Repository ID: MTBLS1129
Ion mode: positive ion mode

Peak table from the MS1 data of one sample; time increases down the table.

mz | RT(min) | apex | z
197.172 | 2.50 | 9.9e3 | -
790.843 | 2.50 | 4.6e3 | 2
760.882 | 2.50 | 4.1e4 | 2
520.242 | 2.50 | 3.9e4 | 3
174.022 | 2.50 | 2.2e4 | -
128.019 | 2.50 | 2.0e4 | -
779.856 | 2.50 | 1.9e4 | 2
771.873 | 2.50 | 1.3e4 | 2
505.263 | 2.50 | 9.8e3 | 3
532.888 | 2.50 | 8.2e3 | 3
514.914 | 2.50 | 6.8e3 | 3
507.590 | 2.50 | 6.8e3 | 3
798.827 | 2.50 | 5.2e3 | 2
545.797 | 2.50 | 4.4e3 | 2
465.233 | 2.51 | 4.5e3 | -
352.219 | 2.51 | 1.5e4 | 2
344.181 | 2.51 | 4.6e3 | -
298.045 | 2.52 | 5.2e4 | -
279.095 | 2.52 | 5.0e4 | 1
316.055 | 2.52 | 1.9e4 | -
231.908 | 2.52 | 8.2e3 | -
120.082 | 2.52 | 6.9e3 | -
88.023 | 2.52 | 6.7e3 | -
100.111 | 2.52 | 5.0e3 | -
407.219 | 2.53 | 5.1e4 | 1
585.374 | 2.53 | 1.4e4 | 1
429.203 | 2.53 | 1.1e4 | -
765.368 | 2.54 | 3.8e4 | 2
523.233 | 2.54 | 2.6e4 | 3
392.676 | 2.54 | 1.8e4 | 2
392.925 | 2.54 | 1.5e4 | -
784.344 | 2.54 | 8.4e3 | 2
535.882 | 2.54 | 6.4e3 | 3
517.911 | 2.54 | 6.3e3 | 3
776.357 | 2.54 | 4.6e3 | 2
396.873 | 2.54 | 1.9e4 | 3
437.753 | 2.54 | 5.8e3 | 2
820.900 | 2.55 | 1.2e4 | 2
560.254 | 2.55 | 9.7e3 | 3
594.805 | 2.55 | 6.4e3 | 2
839.877 | 2.55 | 4.8e3 | 2
349.184 | 2.56 | 3.0e4 | 1
327.200 | 2.56 | 1.7e4 | 1
344.227 | 2.56 | 1.4e4 | 1
272.933 | 2.56 | 8.5e3 | -
384.237 | 2.56 | 5.5e3 | 2
519.250 | 2.57 | 7.4e3 | 2
147.092 | 2.57 | 4.8e3 | -
547.760 | 2.58 | 2.8e4 | 2
378.160 | 2.58 | 7.8e3 | 3
491.751 | 2.58 | 5.5e3 | -
566.733 | 2.58 | 5.3e3 | 2
257.975 | 2.59 | 9.2e3 | -
358.198 | 2.59 | 8.0e3 | -
583.278 | 2.60 | 2.5e4 | 2
401.836 | 2.60 | 7.2e3 | 3
246.170 | 2.60 | 6.7e3 | -
461.269 | 2.60 | 5.4e3 | 2
471.597 | 2.60 | 5.4e3 | 3
386.731 | 2.60 | 4.4e3 | 2
715.497 | 2.61 | 4.8e3 | -
710.078 | 2.61 | 6.5e4 | -
709.937 | 2.61 | 6.4e4 | 1
828.085 | 2.61 | 5.7e4 | 1
710.221 | 2.61 | 5.2e4 | -
709.795 | 2.61 | 4.7e4 | 1
827.920 | 2.61 | 4.3e4 | 3
828.424 | 2.61 | 3.8e4 | -
710.362 | 2.61 | 3.1e4 | -
621.322 | 2.61 | 2.2e4 | -
621.445 | 2.61 | 2.1e4 | -
993.504 | 2.61 | 2.0e4 | 1
993.704 | 2.61 | 1.8e4 | 1
709.649 | 2.61 | 1.7e4 | 1
621.571 | 2.61 | 1.7e4 | -
621.195 | 2.61 | 1.6e4 | 2
710.507 | 2.61 | 1.6e4 | -
827.754 | 2.61 | 1.5e4 | -
993.304 | 2.61 | 1.4e4 | 1
828.757 | 2.61 | 1.3e4 | -
993.905 | 2.61 | 1.3e4 | -
834.411 | 2.61 | 1.1e4 | -
994.104 | 2.61 | 8.2e3 | -
834.245 | 2.61 | 7.9e3 | 3
442.863 | 2.61 | 7.8e3 | 3
834.748 | 2.61 | 6.8e3 | -
279.092 | 2.61 | 6.4e3 | -
621.070 | 2.61 | 6.3e3 | -
621.821 | 2.61 | 5.8e3 | -
993.103 | 2.61 | 5.3e3 | -
448.188 | 2.62 | 5.1e4 | 3
671.778 | 2.62 | 2.5e4 | 2
460.838 | 2.62 | 1.1e4 | 3
663.795 | 2.62 | 1.1e4 | 2
516.289 | 2.62 | 9.0e3 | 2
653.066 | 2.62 | 8.7e3 | -
690.753 | 2.62 | 8.1e3 | 2
435.540 | 2.62 | 4.4e3 | 3
715.355 | 2.62 | 4.3e3 | -
683.267 | 2.62 | 4.3e3 | 2
605.330 | 2.62 | 6.1e3 | 2
399.521 | 2.62 | 5.1e3 | 3
403.890 | 2.62 | 4.7e3 | 3
442.589 | 2.63 | 1.0e4 | -
608.310 | 2.63 | 5.3e3 | 2
383.896 | 2.63 | 1.2e4 | 3
575.340 | 2.63 | 9.7e3 | 2
586.330 | 2.63 | 4.6e3 | 2
733.845 | 2.64 | 1.3e4 | 2
169.045 | 2.64 | 6.8e3 | -
502.216 | 2.64 | 6.4e3 | 3
752.819 | 2.64 | 4.5e3 | 2
725.400 | 2.65 | 7.9e3 | 2
483.936 | 2.65 | 6.7e3 | 3
363.458 | 2.65 | 5.2e3 | -
257.979 | 2.65 | 9.4e3 | -
363.205 | 2.65 | 6.4e3 | 2
393.208 | 2.66 | 2.1e4 | 1
371.227 | 2.66 | 9.0e3 | 1
458.255 | 2.66 | 9.0e3 | 2
388.253 | 2.67 | 2.2e4 | 1
519.765 | 2.67 | 2.5e4 | 2
184.003 | 2.67 | 8.8e3 | -
359.494 | 2.67 | 6.9e3 | 3
538.737 | 2.68 | 5.3e3 | 2
687.319 | 2.68 | 5.8e3 | 2
387.156 | 2.69 | 4.3e3 | -
814.918 | 2.69 | 1.6e4 | 2
417.449 | 2.69 | 1.4e4 | 2
556.265 | 2.69 | 1.2e4 | 3
417.701 | 2.69 | 1.1e4 | -
537.613 | 2.69 | 5.8e3 | 3
672.352 | 2.69 | 4.6e3 | 1
215.125 | 2.70 | 1.5e4 | -
617.362 | 2.70 | 1.5e4 | 1
272.183 | 2.70 | 1.1e4 | -
541.286 | 2.71 | 2.4e4 | 2
777.884 | 2.71 | 1.4e4 | 2
147.091 | 2.71 | 1.2e4 | 1
777.632 | 2.71 | 9.4e3 | 2
759.170 | 2.71 | 6.2e3 | -
758.974 | 2.71 | 6.9e3 | -
758.770 | 2.71 | 5.4e3 | 1
486.586 | 2.72 | 4.6e3 | 3
573.305 | 2.73 | 1.2e4 | 2
583.702 | 2.73 | 4.6e3 | -
272.933 | 2.73 | 8.5e3 | -
491.932 | 2.74 | 5.0e3 | 3
948.709 | 2.74 | 7.0e3 | -
394.876 | 2.74 | 6.5e3 | -
948.460 | 2.74 | 6.2e3 | 2
447.566 | 2.75 | 8.5e3 | 3
278.119 | 2.75 | 7.6e4 | -
432.281 | 2.75 | 3.1e4 | 1
437.236 | 2.75 | 2.1e4 | 1
184.075 | 2.75 | 1.8e4 | -
400.584 | 2.75 | 9.4e3 | 3
588.268 | 2.75 | 8.3e3 | 2
607.238 | 2.75 | 6.2e3 | 2
405.161 | 2.75 | 6.1e3 | 3
538.533 | 2.75 | 5.4e3 | 2
441.181 | 2.76 | 1.6e4 | 1
538.782 | 2.76 | 6.6e3 | -
415.252 | 2.76 | 6.2e3 | -
463.162 | 2.76 | 4.8e3 | -
588.766 | 2.76 | 4.3e3 | 2
599.389 | 2.76 | 3.6e4 | 1
343.541 | 2.76 | 1.2e4 | 3
300.198 | 2.76 | 1.0e4 | 2
514.801 | 2.76 | 5.3e3 | 2
418.555 | 2.76 | 4.7e3 | -
263.138 | 2.76 | 4.2e3 | -
343.131 | 2.77 | 2.1e4 | 1
525.865 | 2.77 | 9.4e3 | -
526.066 | 2.77 | 7.4e3 | -
525.665 | 2.77 | 6.8e3 | -
657.079 | 2.77 | 6.6e3 | 2
360.236 | 2.77 | 6.5e3 | 1
526.267 | 2.77 | 5.0e3 | -
656.826 | 2.77 | 4.5e3 | 2
536.790 | 2.78 | 4.4e3 | -
397.227 | 2.78 | 1.9e4 | 2
544.628 | 2.78 | 1.1e4 | 3
248.223 | 2.79 | 7.4e4 | 1
106.085 | 2.79 | 4.4e3 | -
442.927 | 2.79 | 1.8e4 | -
663.885 | 2.79 | 1.1e4 | 2
455.574 | 2.79 | 4.3e3 | 3
462.254 | 2.81 | 2.0e4 | 1
609.295 | 2.81 | 7.6e3 | 1
447.598 | 2.81 | 6.7e3 | 3
305.152 | 2.81 | 4.9e3 | 2
250.605 | 2.81 | 4.7e3 | -
555.364 | 2.81 | 4.3e3 | 1
429.477 | 2.82 | 5.5e3 | -
578.307 | 2.82 | 3.7e4 | 3
433.981 | 2.82 | 1.7e4 | 2
434.233 | 2.82 | 1.5e4 | -
429.483 | 2.82 | 6.7e3 | 2
590.956 | 2.82 | 6.0e3 | 3
429.729 | 2.82 | 5.8e3 | 2
469.257 | 2.82 | 5.3e3 | 2
866.954 | 2.82 | 4.8e3 | 2
439.166 | 2.83 | 1.5e4 | 1
521.780 | 2.83 | 9.2e3 | 2
476.305 | 2.84 | 3.0e4 | 1
481.261 | 2.84 | 1.7e4 | 1
565.603 | 2.87 | 1.3e4 | 3
500.191 | 2.87 | 4.5e3 | 2
469.501 | 2.87 | 1.3e4 | 2
785.392 | 2.88 | 3.0e4 | 2
393.955 | 2.88 | 2.5e4 | -
474.908 | 2.88 | 1.8e4 | 3
536.582 | 2.88 | 1.7e4 | 3
402.688 | 2.88 | 1.7e4 | 2
402.940 | 2.88 | 1.6e4 | -
469.752 | 2.88 | 1.2e4 | -
625.663 | 2.88 | 7.3e3 | 3
804.365 | 2.88 | 6.6e3 | 2
416.228 | 2.88 | 4.3e3 | -
360.186 | 2.89 | 2.4e4 | 3
539.778 | 2.89 | 2.2e4 | 2
521.037 | 2.89 | 1.2e4 | -
531.792 | 2.89 | 1.2e4 | 2
886.523 | 2.89 | 7.4e3 | 1
558.750 | 2.89 | 5.7e3 | 2
550.767 | 2.89 | 5.2e3 | 2
549.230 | 2.89 | 4.9e3 | 3
562.626 | 2.90 | 4.7e3 | 3
520.332 | 2.91 | 2.8e4 | -
525.286 | 2.91 | 1.4e4 | 1
572.814 | 2.93 | 1.1e4 | 2
583.796 | 2.93 | 7.9e3 | 2
628.007 | 2.93 | 7.0e3 | -
591.785 | 2.93 | 4.5e3 | 2
394.862 | 2.93 | 4.4e3 | 3
471.259 | 2.93 | 1.5e4 | 2
471.009 | 2.93 | 1.3e4 | 2
627.675 | 2.93 | 6.7e3 | 3
564.319 | 2.94 | 6.1e4 | 2
532.618 | 2.94 | 1.3e4 | 3
389.198 | 2.94 | 8.3e3 | 3
583.290 | 2.94 | 6.0e3 | 1
528.790 | 2.94 | 5.0e3 | 2
599.840 | 2.95 | 4.6e4 | 2
448.212 | 2.95 | 3.5e4 | 3
671.813 | 2.95 | 1.2e4 | 2
400.240 | 2.95 | 9.0e3 | 3
610.842 | 2.95 | 5.6e3 | 2
618.817 | 2.95 | 4.7e3 | 2
571.326 | 2.96 | 1.6e4 | 2
412.876 | 2.96 | 7.0e3 | 3
460.860 | 2.96 | 5.3e3 | 3
257.979 | 2.96 | 7.9e3 | -
564.358 | 2.97 | 2.7e4 | 1
606.845 | 2.97 | 1.3e4 | 2
569.313 | 2.97 | 1.1e4 | -
381.845 | 2.98 | 4.6e3 | 3
377.183 | 2.99 | 3.4e4 | 1
463.164 | 2.99 | 2.8e4 | 1
459.482 | 3.00 | 1.0e4 | -
459.229 | 3.00 | 1.0e4 | 2
611.968 | 3.00 | 5.1e3 | 3
436.752 | 3.00 | 6.1e3 | 2
237.210 | 3.01 | 9.2e3 | 2
298.045 | 3.02 | 4.1e4 | -
198.940 | 3.02 | 1.3e4 | -
389.205 | 3.02 | 1.3e4 | -
280.098 | 3.02 | 7.2e3 | -
88.023 | 3.02 | 6.8e3 | -
101.949 | 3.02 | 6.4e3 | -
100.112 | 3.02 | 4.7e3 | -
473.407 | 3.02 | 5.4e3 | 1
608.385 | 3.03 | 2.7e4 | 1
613.339 | 3.03 | 9.9e3 | 1
231.907 | 3.04 | 5.1e3 | -
553.949 | 3.04 | 8.9e3 | 3
547.771 | 3.04 | 4.3e3 | 2
930.436 | 3.05 | 5.1e3 | -
930.150 | 3.05 | 4.8e3 | -
930.011 | 3.05 | 4.5e3 | -
930.294 | 3.06 | 6.0e3 | -
558.274 | 3.08 | 1.1e4 | 3
817.936 | 3.08 | 9.7e3 | 2
588.871 | 3.08 | 6.6e3 | 2
721.346 | 3.08 | 6.1e3 | 2
836.907 | 3.08 | 4.8e3 | 2
481.234 | 3.09 | 1.6e4 | 3
627.645 | 3.09 | 4.6e3 | 3
652.412 | 3.09 | 2.1e4 | 1
556.989 | 3.09 | 1.0e4 | 3
657.366 | 3.09 | 7.4e3 | 1
411.172 | 3.10 | 8.3e3 | 1
243.206 | 3.12 | 3.1e4 | 1
651.323 | 3.12 | 6.7e3 | 3
470.761 | 3.13 | 4.3e4 | 2
489.735 | 3.13 | 4.8e3 | 2
737.651 | 3.13 | 4.3e3 | 3
169.048 | 3.13 | 6.0e3 | -
912.503 | 3.14 | 9.7e3 | 1
475.729 | 3.14 | 8.9e3 | 2
701.391 | 3.14 | 6.5e3 | 1
936.131 | 3.14 | 5.3e3 | -
935.987 | 3.14 | 4.4e3 | -
273.166 | 3.14 | 2.0e4 | 1
697.438 | 3.14 | 4.7e3 | 1
962.711 | 3.15 | 5.3e3 | -
962.856 | 3.15 | 4.6e3 | -
229.139 | 3.15 | 1.4e4 | 1
713.685 | 3.15 | 9.0e3 | 3
217.107 | 3.16 | 7.1e3 | -
239.088 | 3.16 | 2.8e4 | 1
260.185 | 3.16 | 7.6e3 | -
241.105 | 3.18 | 8.7e3 | 1
740.463 | 3.19 | 1.6e4 | 1
745.416 | 3.19 | 5.1e3 | -
370.735 | 3.19 | 4.4e3 | 2
272.936 | 3.21 | 8.9e3 | -
430.242 | 3.22 | 3.4e4 | 1
503.787 | 3.22 | 1.3e4 | -
503.536 | 3.22 | 1.3e4 | 2
671.044 | 3.22 | 5.8e3 | 3
271.114 | 3.22 | 6.5e3 | -
784.489 | 3.23 | 1.4e4 | -
392.749 | 3.23 | 5.9e3 | 2
401.263 | 3.23 | 5.1e3 | 2
423.171 | 3.24 | 6.6e4 | 1
576.322 | 3.24 | 8.4e3 | -
576.071 | 3.24 | 6.5e3 | 2
689.902 | 3.24 | 1.1e4 | 2
431.707 | 3.24 | 6.5e3 | 2
622.348 | 3.26 | 6.1e4 | 2
641.322 | 3.26 | 2.2e4 | 2
633.339 | 3.26 | 2.0e4 | 2
427.882 | 3.26 | 1.6e4 | 3
563.811 | 3.26 | 5.9e3 | 2
660.296 | 3.26 | 5.1e3 | 2
652.311 | 3.26 | 4.9e3 | 2
601.219 | 3.27 | 7.4e3 | 1
374.259 | 3.27 | 4.6e3 | 1
259.203 | 3.27 | 1.4e4 | 1
828.515 | 3.27 | 1.1e4 | 1
718.029 | 3.27 | 8.5e3 | 3
423.276 | 3.27 | 8.2e3 | 2
414.761 | 3.27 | 6.1e3 | 2
553.780 | 3.29 | 7.6e3 | 2
279.092 | 3.29 | 7.0e3 | -
553.529 | 3.29 | 6.6e3 | 2
203.063 | 3.30 | 8.6e3 | -
118.122 | 3.30 | 6.3e3 | -
299.109 | 3.31 | 2.2e4 | 1
872.536 | 3.31 | 8.0e3 | 1
445.289 | 3.31 | 1.1e4 | 2
447.766 | 3.31 | 4.4e3 | 2
872.546 | 3.32 | 9.1e3 | 1
436.773 | 3.32 | 5.7e3 | 2
741.703 | 3.32 | 5.5e3 | 3
285.131 | 3.32 | 8.0e3 | -
666.858 | 3.32 | 5.3e3 | 2
185.114 | 3.33 | 1.5e4 | -
714.646 | 3.33 | 5.5e3 | -
650.977 | 3.33 | 8.8e3 | -
766.702 | 3.33 | 8.3e3 | -
766.855 | 3.33 | 6.9e3 | -
905.918 | 3.33 | 6.6e3 | -
651.131 | 3.33 | 6.5e3 | -
743.397 | 3.33 | 5.5e3 | 3
846.069 | 3.34 | 1.2e4 | -
830.593 | 3.34 | 7.8e3 | -
939.849 | 3.34 | 7.2e3 | -
712.153 | 3.34 | 5.8e3 | -
939.742 | 3.34 | 5.4e3 | -
906.011 | 3.34 | 4.7e3 | -
705.223 | 3.34 | 1.8e4 | -
779.614 | 3.34 | 6.9e3 | -
769.609 | 3.34 | 5.7e3 | -
830.761 | 3.34 | 4.8e3 | -
467.301 | 3.35 | 1.5e4 | 2
705.390 | 3.35 | 8.3e3 | -
916.566 | 3.35 | 7.4e3 | 1
469.780 | 3.35 | 5.6e3 | -
846.367 | 3.35 | 5.5e3 | -
458.787 | 3.35 | 5.4e3 | 2
769.426 | 3.35 | 1.1e4 | -
846.269 | 3.35 | 7.4e3 | -
118.121 | 3.35 | 6.3e3 | -
714.730 | 3.35 | 5.7e3 | -
779.795 | 3.35 | 4.6e3 | -
240.150 | 3.36 | 1.8e4 | -
830.677 | 3.36 | 5.5e3 | -
705.142 | 3.36 | 1.2e4 | -
705.310 | 3.36 | 1.1e4 | -
536.280 | 3.36 | 6.1e3 | 2
857.573 | 3.36 | 4.4e3 | -
940.184 | 3.37 | 6.8e3 | -
940.296 | 3.37 | 4.7e3 | -
257.135 | 3.37 | 4.5e3 | -
594.546 | 3.37 | 7.5e3 | 2
940.069 | 3.37 | 7.3e3 | -
594.295 | 3.37 | 5.8e3 | 2
